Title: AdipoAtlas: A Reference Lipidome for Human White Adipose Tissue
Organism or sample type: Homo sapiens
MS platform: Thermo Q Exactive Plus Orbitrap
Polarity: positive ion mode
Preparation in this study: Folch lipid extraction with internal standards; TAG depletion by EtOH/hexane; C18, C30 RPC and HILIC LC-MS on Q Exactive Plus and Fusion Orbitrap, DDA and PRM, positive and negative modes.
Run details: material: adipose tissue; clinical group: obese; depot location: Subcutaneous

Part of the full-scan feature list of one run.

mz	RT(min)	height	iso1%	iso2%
221.074	1.16	9.0e5	-	-
157.086	1.16	7.7e5	-	-
179.107	1.16	6.5e5	-	-
218.212	1.16	5.7e5	-	-
107.086	1.16	5.2e5	-	-
253.097	1.17	2.4e6	-	-
137.096	1.17	7.3e5	-	-
229.141	1.17	6.9e5	-	-
183.102	1.18	3.4e6	-	-
167.107	1.18	1.7e6	13	-
123.081	1.18	1.4e6	-	-
141.091	1.18	1.0e6	-	-
205.084	1.18	9.5e5	-	-
227.128	1.18	8.7e5	-	-
233.079	1.18	7.7e5	-	-
193.122	1.18	5.8e5	-	-
251.164	1.18	5.4e5	-	-
109.065	1.18	4.9e5	-	-
391.011	1.19	3.8e6	16	42
173.107	1.19	3.1e6	13	-
185.117	1.19	1.2e6	-	-
197.117	1.19	8.6e5	-	-
169.122	1.19	7.6e5	-	-
211.144	1.19	7.1e5	-	-
121.101	1.19	6.9e5	-	-
123.117	1.19	5.9e5	-	-
209.154	1.20	1.3e6	-	-
109.102	1.20	1.2e6	-	-
384.082	1.20	8.2e5	-	-
214.084	1.20	7.3e5	-	-
211.097	1.20	7.3e5	-	-
181.122	1.20	6.5e5	-	-
125.096	1.20	6.3e5	-	-
207.138	1.20	5.7e5	-	-
209.074	1.20	5.6e5	-	-
209.117	1.20	5.4e5	-	-
199.133	1.20	5.2e5	-	-
227.164	1.20	2.5e6	17	-
255.211	1.20	1.7e6	-	-
149.071	1.20	1.6e6	-	-
149.060	1.20	1.1e6	-	-
115.076	1.20	6.7e5	-	-
114.072	1.20	5.0e5	-	-
141.000	1.21	2.9e6	-	-
171.102	1.21	1.1e6	-	-
225.149	1.21	8.8e5	-	-
214.095	1.21	7.9e5	-	-
214.085	1.21	7.9e5	-	-
151.112	1.21	7.1e5	-	-
127.112	1.21	5.9e5	-	-
211.133	1.22	1.2e6	-	-
251.164	1.22	5.9e5	-	-
179.064	1.23	5.0e6	10	-
239.109	1.23	9.7e5	-	-
225.160	1.23	8.6e5	-	-
291.236	1.24	2.0e6	17	-
237.096	1.24	6.9e5	-	-
238.178	1.24	6.5e5	-	-
237.109	1.24	4.9e5	-	-
264.232	1.25	1.1e6	18	-
260.088	1.25	8.5e5	-	-
232.154	1.25	6.6e5	-	-
200.128	1.26	1.8e6	-	-
155.107	1.26	1.1e6	-	-
388.242	1.26	6.8e5	-	-
213.149	1.26	5.5e5	-	-
211.054	1.27	1.8e6	-	-
121.065	1.27	1.1e6	-	-
195.138	1.27	6.3e5	-	-
309.227	1.27	5.5e5	-	-
198.149	1.27	5.4e5	-	-
259.084	1.27	4.8e6	-	-
165.102	1.28	6.4e5	-	-
216.196	1.29	1.9e6	15	-
145.122	1.29	1.2e6	-	-
237.108	1.29	7.4e5	-	-
159.030	1.29	5.5e5	-	-
187.065	1.30	1.3e6	-	-
194.097	1.30	1.2e6	-	-
498.804	1.30	5.3e5	-	-
219.174	1.31	1.9e6	-	-
252.217	1.31	1.8e6	13	-
266.173	1.31	6.9e5	-	-
326.085	1.32	1.6e6	23	31
237.109	1.32	8.7e5	-	-
226.180	1.33	3.0e6	18	-
275.058	1.33	1.6e6	-	-
239.109	1.33	1.3e6	-	-
139.112	1.33	6.1e5	-	-
244.191	1.34	3.2e6	-	-
171.149	1.34	1.6e6	-	-
179.027	1.34	1.3e6	10	-
328.017	1.34	8.1e5	19	50
247.051	1.34	7.7e5	-	-
282.160	1.35	2.1e6	21	-
473.072	1.37	6.7e5	-	-
359.061	1.39	2.2e6	19	35
164.040	1.39	1.8e6	9	-
306.243	1.39	1.0e6	-	-
334.238	1.39	5.7e5	-	-
